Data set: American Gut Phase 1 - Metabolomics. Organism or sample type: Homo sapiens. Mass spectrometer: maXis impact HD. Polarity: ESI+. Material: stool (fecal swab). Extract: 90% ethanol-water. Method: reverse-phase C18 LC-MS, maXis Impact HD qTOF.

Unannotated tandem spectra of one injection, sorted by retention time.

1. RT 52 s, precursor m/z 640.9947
194.951 517
300.087 603
364.044 551
386.229 638
461.321 689
465.270 517
482.791 672
483.894 638
538.482 500
581.092 827
582.007 999
582.509 534
584.178 551
622.829 551

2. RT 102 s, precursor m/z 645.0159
278.880 699
281.130 525
308.081 599
341.027 649
403.415 799
426.093 924
442.871 724
453.760 999
473.984 699
491.402 749
562.223 575
572.477 624
604.020 624
613.144 899

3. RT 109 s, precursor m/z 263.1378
81.070 177
139.004 109
170.991 130
261.097 120
261.129 999

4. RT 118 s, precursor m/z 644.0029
89.064 59
178.972 57
239.987 88
319.818 74
322.400 85
366.947 78
383.007 47
453.836 62
472.425 50
579.686 52
582.009 62
602.032 97
641.497 104
644.013 999

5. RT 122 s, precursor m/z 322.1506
99.988 122
139.003 180
148.910 219
156.931 168
166.082 232
204.983 122
208.081 142
235.913 161
275.071 129
280.186 238
303.142 999
304.150 451
305.152 122
309.805 135

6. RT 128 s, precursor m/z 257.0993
133.101 82
196.068 50
196.983 50
197.155 128
203.003 67
203.026 64
212.037 82
234.957 111
239.147 70
241.154 96
250.928 76
257.100 999

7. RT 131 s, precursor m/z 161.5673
126.050 412
139.030 368
139.050 500
148.057 999

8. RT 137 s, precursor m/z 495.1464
150.978 84
163.032 75
208.052 87
281.095 96
299.084 66
352.855 81
388.911 111
393.210 72
419.101 72
459.463 84
468.097 96
476.047 81
493.108 72
495.145 999

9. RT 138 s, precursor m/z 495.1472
98.060 80
127.076 73
169.032 111
189.070 86
271.028 83
309.805 140
351.128 70
358.053 102
375.197 261
376.947 80
411.180 83
488.949 83
493.168 261
495.145 999

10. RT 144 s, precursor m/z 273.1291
149.136 111
163.062 60
183.066 75
189.043 105
230.138 69
255.877 90
273.131 999

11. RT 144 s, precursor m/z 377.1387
140.991 67
149.015 67
154.060 62
212.841 64
239.099 69
251.062 53
261.131 55
277.099 53
289.161 53
317.140 60
318.939 67
319.131 344
319.281 69
377.142 999

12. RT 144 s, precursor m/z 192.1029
102.947 70
126.950 55
128.050 70
134.041 131
146.059 191
148.075 76
149.060 94
150.092 55
164.104 67
168.975 100
192.103 999

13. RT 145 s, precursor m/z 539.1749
183.134 72
254.133 80
312.817 72
332.138 77
339.230 72
350.195 64
376.237 99
411.927 88
419.223 360
481.078 67
490.991 88
492.220 64
511.713 80
539.175 999

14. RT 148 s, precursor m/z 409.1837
266.131 27
305.157 25
331.167 36
362.820 23
407.112 45
407.189 999
409.187 364

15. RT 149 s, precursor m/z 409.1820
187.062 21
349.176 34
363.152 28
383.990 36
407.189 999
409.184 628

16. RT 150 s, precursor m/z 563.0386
110.009 44
261.103 29
271.033 41
293.013 999
294.011 104
295.007 116
296.011 37
310.974 35
311.025 29
363.008 46
402.977 32
436.854 33
470.042 31
481.259 139

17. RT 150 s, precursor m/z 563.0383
156.011 78
265.199 31
271.033 53
293.015 999
294.019 134
295.011 59
345.001 29
365.016 32
381.017 31
481.261 115
482.262 50
483.778 32
486.008 31
515.079 29

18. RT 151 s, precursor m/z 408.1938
322.225 21
349.186 431
350.184 122
351.192 49
408.194 999

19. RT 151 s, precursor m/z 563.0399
116.026 68
198.994 75
250.975 84
292.983 118
293.014 999
294.020 165
295.012 102
311.023 100
313.212 79
389.924 72
443.107 116
481.266 494
481.560 75
482.269 109

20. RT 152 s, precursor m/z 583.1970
124.999 71
145.089 73
243.080 69
319.019 71
328.990 76
370.003 82
392.982 64
393.964 64
442.114 64
463.242 76
463.266 78
510.614 101
560.053 82
583.199 999

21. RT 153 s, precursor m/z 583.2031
83.047 104
171.048 83
195.065 89
248.983 89
316.015 89
332.836 107
361.746 83
386.799 110
393.038 113
483.268 113
525.196 101
544.066 95
567.185 83
583.199 999

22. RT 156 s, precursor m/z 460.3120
89.058 75
142.089 99
157.068 61
221.138 92
265.167 61
361.945 63
397.150 63
408.023 99
415.255 361
415.893 95
416.253 109
434.238 73
449.814 53
460.314 999

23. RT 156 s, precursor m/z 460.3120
89.060 112
103.038 122
133.084 409
177.022 112
220.134 102
367.014 102
368.950 89
370.972 86
403.803 99
406.992 119
415.251 531
416.255 224
425.196 158
460.312 999

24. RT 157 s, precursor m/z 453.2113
393.209 115
451.215 999
453.212 141

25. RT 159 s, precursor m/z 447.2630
87.047 99
89.057 87
103.039 522
133.085 229
147.065 85
163.098 90
177.113 208
191.089 108
235.112 63
341.178 100
393.208 140
411.223 134
429.231 999
447.258 155

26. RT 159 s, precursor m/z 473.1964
107.077 73
115.060 73
157.015 73
183.048 95
184.087 60
244.123 65
292.851 63
341.165 95
376.888 90
399.068 65
401.085 88
454.861 100
470.257 60
473.199 999

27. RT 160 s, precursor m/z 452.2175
103.042 66
162.056 66
177.123 72
207.049 80
237.073 64
299.129 61
306.893 58
324.860 74
351.810 66
376.369 85
390.849 58
393.209 999
431.949 64
452.220 702

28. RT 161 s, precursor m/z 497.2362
266.108 27
339.159 22
353.077 24
393.227 23
493.944 22
495.168 33
495.242 999
497.238 675

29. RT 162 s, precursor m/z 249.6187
84.955 206
117.038 212
126.042 306
145.019 341
160.045 206
161.064 676
189.044 799
196.087 435
205.094 359
206.093 206
226.962 206
227.102 647
231.054 229
233.069 999

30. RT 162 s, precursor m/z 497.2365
495.240 999
497.236 635

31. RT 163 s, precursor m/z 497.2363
437.237 91
438.241 35
495.241 999
497.237 225

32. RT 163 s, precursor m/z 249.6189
117.039 145
117.071 132
152.063 150
161.064 303
163.031 176
184.953 141
187.036 224
189.045 506
205.095 251
207.054 967
226.080 141
227.105 999
227.217 141
233.070 708

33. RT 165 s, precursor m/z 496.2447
148.026 28
228.028 22
260.000 22
264.904 21
286.032 22
330.112 25
393.205 35
421.985 26
433.196 28
437.237 402
438.238 38
439.252 30
483.013 21
496.246 999

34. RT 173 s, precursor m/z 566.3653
87.044 30
89.060 384
133.086 381
134.090 30
177.112 174
221.139 38
309.194 26
547.332 692
548.338 140
549.339 37
564.360 999
566.365 63

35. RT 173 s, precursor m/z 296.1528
117.070 88
151.900 151
158.929 91
174.855 85
183.076 79
190.050 85
207.059 113
216.056 104
273.124 104
277.093 85
284.070 110
294.131 236
294.180 107
296.149 999

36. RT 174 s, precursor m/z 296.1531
132.058 63
143.039 69
163.056 79
173.052 69
175.056 83
215.025 73
222.963 61
223.992 83
251.113 73
275.023 65
286.145 69
293.148 63
294.171 59
296.153 999

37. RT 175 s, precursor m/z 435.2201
129.101 41
133.087 37
135.030 35
203.022 38
246.926 40
251.029 32
253.041 36
313.681 34
314.108 32
322.932 35
341.056 32
358.991 32
433.215 119
435.220 999

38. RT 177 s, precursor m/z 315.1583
89.058 86
177.111 53
188.107 101
189.044 108
196.085 51
207.054 72
233.071 254
251.083 77
271.131 82
277.062 53
277.098 107
293.148 166
296.194 94
315.154 999

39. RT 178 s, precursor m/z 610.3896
87.044 22
89.060 325
131.070 29
133.086 286
134.089 25
177.112 114
221.138 47
591.360 459
592.364 121
593.366 24
608.384 999
610.391 80

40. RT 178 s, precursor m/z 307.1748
89.059 999
100.083 189
122.065 242
133.089 449
144.075 426
153.082 195
175.091 165
178.120 207
188.100 325
193.065 195
205.981 183
210.126 290
257.107 183
288.157 236

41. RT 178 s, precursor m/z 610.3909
87.045 40
89.060 385
133.086 299
134.090 26
177.112 135
221.137 49
591.358 436
592.361 123
593.367 36
608.385 999
610.390 56

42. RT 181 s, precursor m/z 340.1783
89.060 56
124.082 18
133.085 37
166.088 19
172.895 17
251.077 14
262.834 15
309.132 14
321.217 16
329.659 17
332.959 18
335.059 19
338.170 60
340.179 999

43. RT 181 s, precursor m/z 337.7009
89.060 999
133.085 677
144.078 421
166.090 478
174.071 206
177.111 236
188.103 461
189.044 206
196.085 339
233.069 471
240.113 246
277.097 564
315.158 299
329.188 448

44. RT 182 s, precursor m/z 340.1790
89.060 14
131.032 10
133.084 17
166.091 27
188.112 25
198.083 11
210.121 11
213.023 13
276.124 11
299.029 10
330.193 17
337.238 11
338.176 32
340.179 999

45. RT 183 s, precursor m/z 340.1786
89.060 45
133.084 13
152.090 15
154.064 13
155.097 13
188.097 12
210.118 22
263.127 12
281.092 28
284.050 12
337.279 15
337.662 14
338.660 12
340.178 999

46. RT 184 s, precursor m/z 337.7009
80.053 302
89.058 650
133.088 471
166.091 622
170.130 330
173.083 321
177.114 518
188.102 622
189.045 302
196.088 999
270.854 311
277.093 566
315.155 603
327.672 358

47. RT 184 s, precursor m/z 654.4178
87.044 36
89.060 374
90.065 29
133.086 357
177.113 232
221.137 47
309.197 28
327.207 27
420.124 22
635.390 309
636.377 80
637.393 35
652.411 999
654.419 104

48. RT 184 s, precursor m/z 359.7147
89.059 864
133.086 675
144.077 999
166.093 726
177.112 288
188.105 435
210.116 402
221.138 224
240.108 193
309.189 150
337.172 193
340.710 153
351.191 218
351.709 162

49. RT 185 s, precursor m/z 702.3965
436.394 20
644.027 15
699.449 21
702.398 999

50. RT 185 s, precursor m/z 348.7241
80.054 90
87.045 106
89.061 999
90.063 88
102.067 104
133.087 877
144.075 176
155.102 178
177.115 408
199.121 142
323.165 88
340.202 183
340.230 108
347.169 250

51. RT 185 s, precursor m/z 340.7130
80.054 99
89.060 920
91.076 49
102.068 278
111.071 63
120.079 52
124.083 221
133.086 999
134.090 75
146.093 131
155.097 326
168.109 96
177.114 406
221.138 113

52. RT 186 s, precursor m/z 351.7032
89.059 999
102.067 68
131.071 44
133.087 301
134.087 93
144.078 235
166.092 330
177.111 147
188.105 188
210.120 123
217.096 52
221.131 51
232.130 110
331.172 47

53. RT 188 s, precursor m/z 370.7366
80.056 98
89.061 936
102.067 104
124.083 85
133.086 999
144.076 237
155.100 258
166.091 139
177.113 287
221.141 229
340.212 140
340.714 102
362.231 121
369.194 137

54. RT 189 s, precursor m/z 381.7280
89.060 999
133.086 790
144.077 242
145.017 132
166.090 520
177.111 169
188.104 342
189.039 138
210.119 356
232.126 195
233.068 135
359.179 207
362.721 187
373.216 239

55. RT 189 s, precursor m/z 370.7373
80.055 159
89.060 615
102.068 182
124.080 264
133.087 999
146.092 107
155.100 335
166.098 113
175.103 123
177.113 395
188.105 147
199.124 222
221.139 233
369.182 102

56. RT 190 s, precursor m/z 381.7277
89.060 999
133.085 786
144.079 598
166.091 683
177.112 566
181.041 121
188.103 379
210.112 138
232.128 362
251.081 133
262.124 123
359.184 162
373.218 430
373.715 189

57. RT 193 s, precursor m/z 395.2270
89.060 999
90.065 88
102.070 135
133.086 509
144.077 158
155.098 240
166.089 427
177.113 455
188.103 305
210.121 103
221.137 267
232.130 105
384.237 92
395.233 95

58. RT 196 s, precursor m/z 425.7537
89.060 999
133.085 623
144.077 175
166.065 115
166.089 354
177.113 371
188.103 152
196.091 135
210.120 254
232.132 107
298.163 122
406.768 109
414.766 98
417.240 284

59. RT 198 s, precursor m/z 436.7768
89.059 856
102.069 175
111.071 198
133.088 999
155.098 264
166.090 230
177.113 557
188.100 235
199.127 198
221.139 356
243.155 164
384.240 149
428.790 161
435.219 873

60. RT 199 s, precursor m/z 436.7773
89.059 999
124.082 105
133.084 769
166.094 106
177.112 248
210.104 75
221.140 310
222.139 86
239.152 84
243.153 168
265.165 114
419.222 86
428.261 129
435.222 116

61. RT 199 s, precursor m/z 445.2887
89.060 730
133.087 999
177.111 285
188.107 211
195.093 175
199.127 415
210.114 237
221.144 289
232.133 198
287.175 159
428.255 182
436.779 246
437.281 169
439.267 282

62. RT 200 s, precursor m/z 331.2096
95.049 33
111.068 41
133.085 37
135.120 37
137.011 36
149.059 36
170.964 35
189.924 41
233.999 49
240.117 35
293.204 41
329.149 44
329.196 174
331.211 999

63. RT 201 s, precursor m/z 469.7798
89.061 999
133.086 886
166.092 403
177.116 426
188.103 477
210.116 516
221.142 219
232.127 311
254.141 307
450.271 213
461.271 468
461.760 313
462.268 217
469.780 286

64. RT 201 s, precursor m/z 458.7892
89.061 219
133.086 999
146.092 49
155.102 97
165.091 54
166.090 194
174.090 52
177.111 251
188.104 175
199.124 94
219.102 51
265.061 58
309.192 81
457.245 96

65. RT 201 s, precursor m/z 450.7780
80.055 388
89.059 999
124.080 251
133.087 771
146.091 192
155.098 304
175.095 187
177.113 901
178.113 208
199.128 235
219.121 137
243.148 158
255.005 139
265.163 194

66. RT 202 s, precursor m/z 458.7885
80.054 73
89.060 999
115.960 77
133.085 338
146.100 125
168.099 77
177.114 317
188.102 205
199.126 129
211.090 80
221.143 174
243.150 177
331.208 75
457.216 90

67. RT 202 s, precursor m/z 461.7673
89.060 685
133.085 999
144.077 254
155.103 111
177.115 188
188.103 230
206.867 105
221.139 227
232.131 209
248.103 105
280.799 111
285.119 105
406.763 150
415.405 105

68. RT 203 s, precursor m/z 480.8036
89.061 873
133.087 576
166.088 332
177.113 433
178.126 123
199.120 149
221.138 164
236.071 104
255.143 107
351.159 111
359.282 114
425.143 117
478.268 221
479.247 999

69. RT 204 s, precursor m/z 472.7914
87.044 142
89.058 617
111.073 140
124.082 183
133.085 999
134.089 119
155.101 435
175.096 156
177.114 798
190.122 89
199.126 314
221.135 195
397.246 99
465.778 103

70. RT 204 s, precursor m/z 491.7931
89.059 413
133.085 999
144.078 208
166.089 176
177.111 269
188.103 144
210.120 198
217.111 123
232.128 185
254.141 173
309.184 141
472.784 121
483.279 559
483.775 182

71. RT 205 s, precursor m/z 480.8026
89.060 607
102.073 164
124.080 225
133.085 999
142.097 177
155.099 201
166.093 256
175.094 188
177.114 545
188.106 406
199.139 133
221.140 409
472.287 269
479.243 426

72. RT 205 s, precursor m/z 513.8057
89.060 653
133.085 999
144.079 250
177.110 318
188.103 143
199.121 187
210.118 370
221.137 211
232.129 384
254.147 313
505.296 151
505.788 137
506.298 173
513.804 214

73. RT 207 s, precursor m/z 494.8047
89.061 547
102.068 398
120.077 130
133.087 999
155.097 127
177.110 318
178.113 146
199.130 245
221.142 130
283.175 124
351.224 121
353.182 134
411.992 121
450.280 118

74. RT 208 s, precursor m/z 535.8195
89.060 999
133.086 759
144.077 488
166.093 416
177.113 907
188.108 317
210.118 404
221.140 301
232.129 328
243.147 206
254.144 717
277.095 217
527.304 793
527.804 442

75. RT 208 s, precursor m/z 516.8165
80.054 214
87.046 121
89.061 573
102.067 119
103.040 111
124.082 107
133.086 999
155.101 113
177.114 470
199.127 234
210.117 170
221.141 131
243.153 103
505.736 89

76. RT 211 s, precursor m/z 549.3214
89.061 999
102.067 168
133.085 963
144.081 233
166.090 281
175.096 268
177.113 572
199.127 181
210.115 204
221.143 275
232.131 242
254.143 446
265.168 191
309.197 288

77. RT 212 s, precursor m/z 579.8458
89.060 601
90.062 233
133.089 597
144.079 304
166.089 357
177.112 789
210.119 218
232.131 315
319.201 233
568.853 267
569.357 218
571.332 755
571.834 563
579.845 999

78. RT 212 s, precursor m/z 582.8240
89.060 155
133.088 246
134.094 110
177.110 195
188.102 209
193.048 113
232.125 145
276.168 107
325.027 139
571.334 482
571.844 220
579.844 439
580.852 319
582.830 999

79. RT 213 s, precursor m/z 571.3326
89.059 999
90.065 226
124.081 234
133.085 930
144.083 226
166.091 200
177.113 620
188.106 221
210.119 146
221.144 155
232.129 224
298.168 144
331.178 144
568.833 141

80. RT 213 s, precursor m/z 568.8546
89.059 999
102.069 200
133.087 590
166.096 114
177.113 474
199.104 123
199.126 160
210.116 237
221.147 214
232.133 209
243.158 221
295.689 146
567.296 372
568.861 218

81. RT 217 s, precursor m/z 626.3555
89.060 97
133.085 202
177.115 115
230.925 52
265.166 51
269.941 113
414.982 57
541.009 97
615.348 53
622.017 54
623.032 999
623.864 111
624.034 285
626.353 253

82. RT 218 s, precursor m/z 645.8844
89.060 552
133.087 999
177.114 205
221.141 171
232.127 205
508.404 190
634.889 666
637.377 599
637.883 557
638.381 214
639.354 176
643.410 366
644.006 347
645.885 932

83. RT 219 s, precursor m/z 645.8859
89.058 319
133.084 353
177.115 693
199.127 175
210.121 198
223.150 139
254.134 185
265.164 206
551.304 155
571.682 149
635.393 155
637.377 435
644.010 139
645.881 999

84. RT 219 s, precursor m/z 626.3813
89.060 106
133.087 129
177.112 76
243.942 51
245.935 54
247.934 43
267.940 45
269.937 75
393.969 50
394.975 50
541.004 81
622.033 85
623.034 999
624.032 266

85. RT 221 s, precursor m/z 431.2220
89.059 202
115.960 54
133.085 222
138.044 72
155.097 139
166.089 58
177.116 155
199.127 96
207.052 65
221.142 56
228.135 54
423.943 60
429.165 69
431.224 999

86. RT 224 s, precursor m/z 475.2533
89.059 123
133.087 296
155.100 48
166.092 54
168.106 59
177.111 299
188.104 149
233.060 46
234.155 72
247.080 51
283.178 65
393.713 49
403.473 49
475.251 999

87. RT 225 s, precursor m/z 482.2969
89.061 999
102.067 170
124.079 328
133.085 614
146.094 218
156.104 173
166.091 411
177.109 540
210.116 352
215.130 191
221.142 233
254.142 316
265.172 221
298.174 176

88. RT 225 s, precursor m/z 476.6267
80.055 235
87.042 300
89.059 999
111.079 251
115.084 213
124.081 846
133.082 868
155.101 748
177.113 540
188.102 300
199.128 377
221.139 464
282.163 235
286.189 229

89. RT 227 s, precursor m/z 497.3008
80.055 302
89.064 184
133.087 999
149.118 109
166.092 148
177.114 211
188.106 142
215.129 643
216.132 199
243.131 145
265.169 121
303.181 172
347.205 127
479.285 187

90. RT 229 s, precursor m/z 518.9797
80.054 350
89.058 624
102.068 382
111.072 148
124.081 371
131.073 148
133.084 999
177.111 285
190.114 144
199.135 133
200.132 180
210.117 133
213.788 144
268.091 148

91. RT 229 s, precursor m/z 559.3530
87.044 36
133.087 64
177.110 51
215.127 999
216.129 59
259.158 96
303.182 84
315.158 55
435.257 53
438.256 38
523.305 161
541.330 154
542.326 56
559.353 41
